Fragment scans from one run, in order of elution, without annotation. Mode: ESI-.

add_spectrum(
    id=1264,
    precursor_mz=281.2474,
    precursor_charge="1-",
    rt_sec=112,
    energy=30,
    peaks={238.0053: 0.010, 281.2473: 1.000}
)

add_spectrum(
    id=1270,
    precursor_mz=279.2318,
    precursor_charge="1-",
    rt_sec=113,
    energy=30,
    peaks={279.1577: 0.011, 279.2317: 1.000, 279.3269: 0.006}
)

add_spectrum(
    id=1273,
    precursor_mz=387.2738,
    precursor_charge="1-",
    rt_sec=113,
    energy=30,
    peaks={147.2092: 0.475, 149.5466: 0.385, 149.9830: 0.403, 203.7390: 0.510, 208.5201: 0.418, 222.9339: 1.000, 355.5428: 0.503}
)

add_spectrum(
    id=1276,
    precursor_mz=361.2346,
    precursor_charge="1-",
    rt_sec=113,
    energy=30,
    peaks={279.2317: 1.000, 361.2335: 0.142}
)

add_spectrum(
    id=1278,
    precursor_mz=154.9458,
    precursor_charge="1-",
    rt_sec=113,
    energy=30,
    peaks={70.0979: 0.006, 154.9457: 1.000}
)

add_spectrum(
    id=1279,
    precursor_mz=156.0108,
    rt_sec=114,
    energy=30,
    peaks={78.9717: 0.020, 79.9795: 0.018, 92.0489: 0.461, 156.0108: 1.000}
)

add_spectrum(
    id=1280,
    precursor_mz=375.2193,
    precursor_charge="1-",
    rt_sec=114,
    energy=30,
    peaks={279.2318: 1.000}
)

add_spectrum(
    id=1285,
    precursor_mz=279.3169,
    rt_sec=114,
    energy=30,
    peaks={279.1575: 0.011, 279.2316: 1.000, 279.2882: 0.007, 279.3273: 0.007}
)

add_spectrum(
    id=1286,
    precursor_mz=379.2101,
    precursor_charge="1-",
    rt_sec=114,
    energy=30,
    peaks={78.9642: 0.035, 98.9703: 0.685, 279.2318: 1.000, 280.2362: 0.057, 281.2378: 0.090}
)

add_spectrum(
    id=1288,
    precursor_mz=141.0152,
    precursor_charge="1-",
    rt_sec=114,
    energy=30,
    peaks={95.8073: 0.711, 138.4903: 0.779, 141.0191: 1.000}
)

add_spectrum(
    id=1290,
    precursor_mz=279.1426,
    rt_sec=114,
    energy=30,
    peaks={261.2209: 1.000}
)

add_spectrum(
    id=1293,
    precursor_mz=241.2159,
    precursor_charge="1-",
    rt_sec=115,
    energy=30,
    peaks={202.9260: 0.005, 241.2160: 1.000}
)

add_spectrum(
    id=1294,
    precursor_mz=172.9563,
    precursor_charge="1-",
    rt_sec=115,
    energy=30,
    peaks={154.9457: 1.000, 172.9563: 0.205}
)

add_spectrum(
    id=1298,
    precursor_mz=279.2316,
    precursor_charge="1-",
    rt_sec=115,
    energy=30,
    peaks={198.0664: 0.007, 279.2317: 1.000}
)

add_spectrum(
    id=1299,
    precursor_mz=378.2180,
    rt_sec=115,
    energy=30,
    peaks={279.2316: 0.371, 280.2351: 1.000}
)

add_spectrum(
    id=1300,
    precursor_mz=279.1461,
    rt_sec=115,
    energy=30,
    peaks={261.2205: 1.000}
)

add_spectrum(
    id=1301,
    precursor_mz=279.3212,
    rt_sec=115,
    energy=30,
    peaks={279.1571: 0.011, 279.2316: 1.000, 279.2882: 0.007, 279.3281: 0.006}
)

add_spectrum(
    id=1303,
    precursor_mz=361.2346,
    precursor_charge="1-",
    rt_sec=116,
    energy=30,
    peaks={279.2317: 1.000, 361.2345: 0.142}
)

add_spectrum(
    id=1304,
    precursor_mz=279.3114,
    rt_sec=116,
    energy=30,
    peaks={279.1571: 0.011, 279.2316: 1.000}
)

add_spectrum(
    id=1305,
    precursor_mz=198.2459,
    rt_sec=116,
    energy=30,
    peaks={80.9210: 0.594, 83.2192: 0.536, 107.7089: 0.686, 120.3395: 0.660, 134.0959: 1.000, 170.5311: 0.667, 174.4163: 0.618}
)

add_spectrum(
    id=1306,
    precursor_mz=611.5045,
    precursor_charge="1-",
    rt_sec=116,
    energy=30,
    peaks={279.2318: 1.000}
)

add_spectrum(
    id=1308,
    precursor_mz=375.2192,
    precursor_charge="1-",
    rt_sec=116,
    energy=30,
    peaks={279.2317: 1.000}
)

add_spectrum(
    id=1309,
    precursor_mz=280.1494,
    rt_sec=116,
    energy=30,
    peaks={70.0569: 1.000, 70.0617: 0.546, 262.2250: 0.444}
)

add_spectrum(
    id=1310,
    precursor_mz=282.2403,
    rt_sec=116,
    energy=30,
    peaks={282.2410: 1.000, 282.3335: 0.005}
)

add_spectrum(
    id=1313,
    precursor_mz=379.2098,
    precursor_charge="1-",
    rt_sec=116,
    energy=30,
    peaks={98.9703: 0.651, 279.2317: 1.000, 280.2351: 0.071, 281.2379: 0.125}
)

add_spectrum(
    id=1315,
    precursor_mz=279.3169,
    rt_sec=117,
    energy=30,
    peaks={261.2221: 1.000}
)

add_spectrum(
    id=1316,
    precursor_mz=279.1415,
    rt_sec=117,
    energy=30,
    peaks={279.1576: 0.011, 279.2316: 1.000, 279.3261: 0.007}
)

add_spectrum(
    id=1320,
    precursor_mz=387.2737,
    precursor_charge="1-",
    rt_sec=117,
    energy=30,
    peaks={199.1291: 1.000, 304.2080: 0.292, 315.9782: 0.266, 367.9593: 0.249}
)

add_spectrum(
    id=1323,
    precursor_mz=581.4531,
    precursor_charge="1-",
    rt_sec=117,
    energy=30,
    peaks={279.2316: 1.000, 581.4533: 0.359}
)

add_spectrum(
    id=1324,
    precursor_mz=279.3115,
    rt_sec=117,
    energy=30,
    peaks={279.1586: 0.010, 279.2317: 1.000, 279.3257: 0.009}
)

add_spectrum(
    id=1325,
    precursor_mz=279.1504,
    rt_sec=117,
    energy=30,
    peaks={279.2316: 1.000, 279.3059: 0.011}
)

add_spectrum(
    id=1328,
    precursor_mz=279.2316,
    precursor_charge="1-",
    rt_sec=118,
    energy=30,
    peaks={261.2214: 0.007, 279.2317: 1.000}
)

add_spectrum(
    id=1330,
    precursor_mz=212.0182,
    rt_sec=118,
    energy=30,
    peaks={92.0489: 0.330, 136.0420: 0.242, 140.9998: 0.336, 146.0957: 0.480, 148.1115: 1.000, 156.0106: 0.186, 198.0611: 0.072}
)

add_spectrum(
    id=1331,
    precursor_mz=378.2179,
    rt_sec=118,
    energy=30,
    peaks={279.2315: 0.333, 280.2350: 1.000}
)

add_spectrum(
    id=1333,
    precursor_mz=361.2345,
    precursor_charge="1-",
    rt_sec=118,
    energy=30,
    peaks={279.2316: 1.000, 361.2343: 0.137}
)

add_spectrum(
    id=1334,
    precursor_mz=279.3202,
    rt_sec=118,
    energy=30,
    peaks={279.2316: 1.000, 279.3058: 0.007}
)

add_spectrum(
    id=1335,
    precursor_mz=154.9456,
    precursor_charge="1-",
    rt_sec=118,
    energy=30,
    peaks={112.9604: 0.010, 154.9457: 1.000}
)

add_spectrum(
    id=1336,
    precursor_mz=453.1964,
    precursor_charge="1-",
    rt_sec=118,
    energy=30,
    peaks={154.9457: 0.621, 172.9564: 1.000, 279.2316: 0.210}
)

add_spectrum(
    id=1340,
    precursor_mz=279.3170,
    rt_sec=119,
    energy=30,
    peaks={261.2213: 1.000}
)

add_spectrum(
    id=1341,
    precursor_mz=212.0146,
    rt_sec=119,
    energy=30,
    peaks={92.0488: 0.307, 136.0420: 0.221, 140.9997: 0.346, 146.0958: 0.474, 148.1115: 1.000, 156.0108: 0.232}
)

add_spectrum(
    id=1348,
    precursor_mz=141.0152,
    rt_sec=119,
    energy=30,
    peaks={83.9214: 0.797, 91.9639: 1.000, 94.2022: 0.972, 104.9999: 0.940}
)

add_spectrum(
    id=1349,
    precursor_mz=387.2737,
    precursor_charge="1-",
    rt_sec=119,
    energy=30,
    peaks={91.9616: 1.000, 108.4456: 0.913, 119.2353: 0.985, 333.0208: 0.929}
)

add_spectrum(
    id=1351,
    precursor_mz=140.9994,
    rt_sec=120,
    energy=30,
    peaks={75.6015: 1.000, 101.5676: 0.911, 138.3521: 0.994}
)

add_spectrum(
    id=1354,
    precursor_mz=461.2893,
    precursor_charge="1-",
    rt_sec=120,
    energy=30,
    peaks={203.9385: 1.000, 266.3625: 0.731}
)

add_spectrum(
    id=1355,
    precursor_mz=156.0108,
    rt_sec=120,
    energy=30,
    peaks={78.9719: 0.020, 79.9794: 0.033, 92.0489: 0.466, 156.0108: 1.000}
)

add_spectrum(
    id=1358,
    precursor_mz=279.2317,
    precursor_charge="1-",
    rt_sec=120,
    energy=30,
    peaks={198.2590: 0.017, 279.2318: 1.000}
)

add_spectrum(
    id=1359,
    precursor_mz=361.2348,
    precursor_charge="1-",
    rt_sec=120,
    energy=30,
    peaks={279.2318: 1.000, 361.2323: 0.134}
)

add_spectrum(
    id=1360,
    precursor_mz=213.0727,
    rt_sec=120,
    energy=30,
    peaks={92.0490: 0.145, 93.0521: 0.219, 136.0420: 0.147, 137.0453: 0.088, 140.9995: 0.133, 142.0034: 0.192, 147.0993: 0.529, 148.1120: 0.096, 149.1150: 1.000, 156.0107: 0.087, 157.0143: 0.128}
)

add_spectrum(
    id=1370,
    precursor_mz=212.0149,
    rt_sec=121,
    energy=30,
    peaks={92.0489: 0.325, 134.0265: 0.059, 136.0420: 0.226, 140.9998: 0.352, 146.0958: 0.501, 148.1115: 1.000, 156.0110: 0.217}
)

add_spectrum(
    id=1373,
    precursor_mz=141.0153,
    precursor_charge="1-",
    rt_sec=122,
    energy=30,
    peaks={112.0034: 1.000, 124.4901: 0.949}
)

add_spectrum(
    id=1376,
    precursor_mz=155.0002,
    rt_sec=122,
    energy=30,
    peaks={72.9912: 1.000}
)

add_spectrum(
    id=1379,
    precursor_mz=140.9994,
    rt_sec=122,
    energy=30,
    peaks={72.8572: 1.000, 83.3178: 0.794}
)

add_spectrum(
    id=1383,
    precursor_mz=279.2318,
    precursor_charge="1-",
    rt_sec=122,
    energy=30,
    peaks={279.1574: 0.009, 279.2317: 1.000}
)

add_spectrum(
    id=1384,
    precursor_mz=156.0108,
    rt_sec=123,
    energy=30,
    peaks={78.9717: 0.014, 79.9794: 0.021, 92.0490: 0.438, 156.0109: 1.000}
)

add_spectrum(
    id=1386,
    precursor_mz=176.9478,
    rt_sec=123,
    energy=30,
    peaks={94.9788: 0.143, 156.9413: 1.000, 158.9375: 0.099, 176.9483: 0.167}
)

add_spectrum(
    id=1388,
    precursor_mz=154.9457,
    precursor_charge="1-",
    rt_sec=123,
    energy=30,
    peaks={72.9915: 0.009, 154.9457: 1.000}
)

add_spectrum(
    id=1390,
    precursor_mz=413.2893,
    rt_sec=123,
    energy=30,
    peaks={108.0145: 0.545, 120.0269: 0.458, 123.9420: 0.436, 155.0894: 0.429, 171.2170: 0.534, 288.8808: 0.955, 330.8917: 1.000, 352.8751: 0.553, 370.2511: 0.438}
)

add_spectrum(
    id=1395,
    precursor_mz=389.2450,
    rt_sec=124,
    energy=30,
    peaks={87.8941: 0.855, 231.1131: 1.000, 259.0448: 0.792, 378.3065: 0.973}
)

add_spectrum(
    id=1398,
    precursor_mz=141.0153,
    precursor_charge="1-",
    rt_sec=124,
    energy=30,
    peaks={79.7483: 0.812, 90.0479: 1.000, 106.4814: 0.950, 138.6705: 0.833}
)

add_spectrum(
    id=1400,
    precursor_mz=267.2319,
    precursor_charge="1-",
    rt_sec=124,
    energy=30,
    peaks={267.1420: 0.006, 267.2318: 1.000, 267.2861: 0.006, 267.3009: 0.012}
)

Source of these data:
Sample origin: Homo sapiens
MS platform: Thermo Q Exactive Plus Orbitrap
Time: time point 9
Material: jejunum lumen supernatant
Method: CSH, negative mode
This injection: factor: Time point 9
Title: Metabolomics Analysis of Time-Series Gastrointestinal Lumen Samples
